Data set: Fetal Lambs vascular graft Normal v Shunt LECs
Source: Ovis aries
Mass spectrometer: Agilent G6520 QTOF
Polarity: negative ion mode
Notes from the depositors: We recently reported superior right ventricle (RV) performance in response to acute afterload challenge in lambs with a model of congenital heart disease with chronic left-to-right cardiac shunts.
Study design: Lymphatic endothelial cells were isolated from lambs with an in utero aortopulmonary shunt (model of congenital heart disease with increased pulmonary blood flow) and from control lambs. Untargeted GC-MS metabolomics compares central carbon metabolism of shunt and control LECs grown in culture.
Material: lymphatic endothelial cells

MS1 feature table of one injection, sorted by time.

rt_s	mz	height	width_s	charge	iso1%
1610	473.267	8.2e2	10	-	-
1611	304.984	8.3e2	21	-	-
1611	312.895	8.0e2	11	-	-
1612	394.972	1.0e3	13	-	-
1612	447.273	1.0e3	20	-	-
1612	177.040	1.0e3	24	-	-
1612	214.916	9.8e2	36	-	-
1613	390.253	1.6e3	28	-	-
1613	254.901	1.5e3	18	-	-
1613	581.366	1.4e3	46	1	48
1613	494.959	1.3e3	6	-	-
1613	445.182	8.9e2	8	-	-
1614	444.967	1.4e3	8	-	-
1614	430.971	1.1e3	9	-	-
1614	461.285	9.8e2	14	-	-
1614	462.907	8.1e2	17	-	-
1615	280.236	9.6e2	22	-	-
1615	249.158	9.4e2	10	-	-
1615	480.969	8.9e2	8	-	-
1615	644.961	8.1e2	7	-	-
1616	312.984	9.7e2	20	-	-
1616	249.153	9.6e2	27	-	-
1616	236.176	8.1e2	15	-	-
1617	330.983	1.1e3	28	-	-
1617	174.058	1.0e3	83	-	-
1617	291.197	7.9e2	8	-	-
1618	517.087	1.1e3	9	-	-
1618	434.877	1.0e3	15	-	-
1618	435.280	9.4e2	28	-	-
1618	285.043	8.1e2	21	-	-
1619	280.233	1.1e3	19	-	-
1619	201.022	1.0e3	6	-	-
1619	1031.014	9.3e2	27	-	-
1620	297.157	1.5e3	16	-	-
1620	234.921	1.1e3	9	-	-
1622	276.945	1.3e3	48	-	-
1622	534.805	1.2e3	4	-	-
1622	485.260	8.8e2	10	-	-
1622	264.034	8.4e2	10	-	-
1623	485.134	1.2e3	10	-	-
1623	312.171	1.1e3	19	-	-
1623	339.201	9.9e2	38	-	-
1623	241.216	9.8e2	33	-	-
1624	284.267	1.5e3	54	-	-
1627	216.924	1.3e3	33	-	-
1627	256.898	1.1e3	84	-	-
1628	129.091	9.3e2	34	-	-
1628	319.230	8.4e2	32	-	-
1629	171.101	1.0e3	22	-	-
1629	172.829	8.8e2	46	-	-
1630	208.070	1.3e3	34	-	-
1630	208.933	1.3e3	18	-	-
1630	285.096	8.0e2	30	-	-
1631	436.857	1.5e3	24	-	-
1631	434.870	9.9e2	21	-	-
1631	430.838	9.8e2	39	-	-
1631	267.143	9.5e2	10	-	-
1632	288.910	1.3e3	26	-	-
1632	476.843	1.2e3	14	-	-
1632	280.977	1.1e3	6	-	-
1632	305.216	1.1e3	23	-	-
1635	192.885	1.6e3	55	-	-
1635	186.972	1.3e3	20	-	-
1635	390.252	8.8e2	31	-	-
1636	293.179	1.2e3	9	-	-
1637	294.889	1.2e3	51	3	57
1637	445.186	1.0e3	7	-	-
1637	535.807	8.6e2	17	-	-
1637	272.882	7.9e2	15	-	-
1638	233.047	9.7e2	8	-	-
1639	192.880	1.4e3	9	-	-
1639	440.860	1.2e3	8	-	-
1639	447.272	1.1e3	30	-	-
1639	196.889	1.1e3	17	-	-
1639	218.925	1.1e3	16	-	-
1640	1031.987	1.5e3	10	-	-
1640	141.015	1.2e3	11	-	-
1640	291.200	1.1e3	12	-	-
1640	1176.232	1.1e3	101	-	-
1640	969.019	8.0e2	12	-	-
1641	177.038	9.8e2	19	-	-
1641	285.047	8.9e2	10	-	-
1642	254.901	1.6e3	13	-	-
1642	267.145	7.9e2	12	-	-
1643	866.006	9.8e2	77	1	71
1643	473.257	8.5e2	7	-	-
1645	408.859	1.4e3	48	-	-
1646	882.996	8.6e2	72	-	-
1646	1031.015	8.3e2	39	-	-
1648	141.018	1.1e3	7	-	-
1648	439.115	1.1e3	16	-	-
1648	256.895	1.1e3	22	-	-
1649	209.004	9.3e2	14	-	-
1649	210.928	8.7e2	32	-	-
1649	354.852	8.5e2	83	-	-
1650	430.968	9.3e2	16	-	-
1650	253.028	8.1e2	15	-	-
1651	208.934	1.6e3	98	-	-
1652	233.924	1.2e3	39	-	-
1652	234.922	1.2e3	69	-	-
1652	115.078	9.8e2	12	-	-
1653	293.188	1.2e3	9	-	-
1653	535.808	1.0e3	57	-	-
1654	278.943	1.6e3	52	-	-
1654	288.912	9.3e2	22	-	-
1654	203.013	9.1e2	7	-	-
1654	291.204	9.0e2	8	-	-
1654	171.102	8.4e2	27	-	-
1655	223.026	1.3e3	12	-	-
1655	533.808	8.2e2	12	-	-
1656	395.867	1.5e3	43	-	-
1656	410.857	1.4e3	11	-	-
1656	156.947	1.4e3	25	-	-
1657	293.182	1.4e3	50	-	-
1657	436.862	1.3e3	34	-	-
1657	220.923	1.2e3	31	-	-
1657	424.835	8.9e2	9	-	-
1658	293.891	1.3e3	42	-	-
1658	342.960	1.0e3	68	-	-
1658	250.011	9.8e2	10	-	-
1658	176.927	9.6e2	25	-	-
1658	168.836	8.6e2	42	-	-
1660	276.944	1.5e3	43	-	-
1660	473.847	1.5e3	47	-	-
1660	406.863	9.1e2	41	-	-
1661	337.898	1.2e3	69	-	-
1661	339.200	1.1e3	16	-	-
1661	218.922	1.1e3	9	-	-
1662	218.925	9.5e2	22	-	-
1662	210.931	9.1e2	22	-	-
1663	194.933	1.7e3	13	-	-
1664	445.190	1.0e3	15	-	-
1664	430.837	8.3e2	11	-	-
1664	471.258	8.0e2	16	-	-
1665	208.072	1.0e3	5	-	-
1666	266.151	1.5e3	60	-	-
1666	174.956	1.5e3	51	-	-
1666	177.041	1.2e3	27	-	-
1666	243.968	1.0e3	80	-	-
1666	297.155	8.6e2	8	-	-
1667	476.840	1.6e3	45	-	-
1667	410.851	1.5e3	11	-	-
1667	186.975	1.1e3	23	-	-
1668	216.924	1.3e3	60	-	-
1668	396.217	1.2e3	109	-	-
1668	882.994	7.9e2	17	-	-
1669	172.830	9.4e2	40	-	-
1669	214.914	9.2e2	13	-	-
1669	312.174	8.6e2	14	-	-
1670	370.867	1.5e3	12	1	24
1670	208.069	1.3e3	43	-	-
1670	536.807	8.6e2	78	-	-
1670	247.051	8.3e2	15	-	-
1671	440.857	1.1e3	32	-	-
1671	470.889	8.0e2	21	-	-
1672	605.997	1.7e3	392	-	-
1672	192.994	1.6e3	11	-	-
1672	250.020	8.6e2	25	-	-
1672	430.838	8.0e2	8	-	-
1673	174.958	1.6e3	11	-	-
1673	807.990	1.3e3	60	-	-
1674	414.853	1.5e3	23	-	-
1674	210.927	8.8e2	15	-	-
1675	253.027	1.2e3	33	-	-
1675	440.865	8.7e2	13	-	-
1676	284.266	1.1e3	6	-	-
1677	241.215	8.5e2	14	-	-
1678	312.174	1.0e3	17	-	-
1678	350.847	8.0e2	53	-	-
1680	498.879	8.0e2	38	-	-
1681	434.876	8.4e2	11	-	-
1681	855.978	8.2e2	32	-	-
1682	398.865	1.6e3	5	1	32
1682	280.236	9.6e2	51	-	-
1682	342.956	8.8e2	9	-	-
1684	305.218	1.4e3	46	-	-
1684	284.266	1.3e3	19	-	-
1684	243.967	1.2e3	32	-	-
1684	186.974	1.1e3	10	-	-
1684	319.229	1.0e3	33	-	-
1685	254.901	1.6e3	40	-	-
1685	201.113	9.8e2	33	-	-
1686	408.865	1.2e3	10	-	-
1686	293.189	1.0e3	12	-	-
1687	196.879	1.2e3	8	-	-
1687	443.256	9.0e2	35	-	-
1688	252.904	1.3e3	38	-	-
1688	223.023	1.2e3	85	-	-
1689	440.857	1.2e3	12	-	-
1690	156.946	1.4e3	51	-	-
1690	338.894	1.2e3	31	-	-
1690	176.927	8.5e2	6	-	-
1690	533.811	8.1e2	28	-	-
1691	304.986	1.3e3	60	-	-
1691	241.217	1.1e3	45	-	-
1691	171.101	9.8e2	37	-	-
1691	218.927	9.1e2	11	-	-
1692	291.199	1.4e3	99	-	-
1692	196.885	1.3e3	19	-	-
1692	1176.233	9.5e2	23	-	-
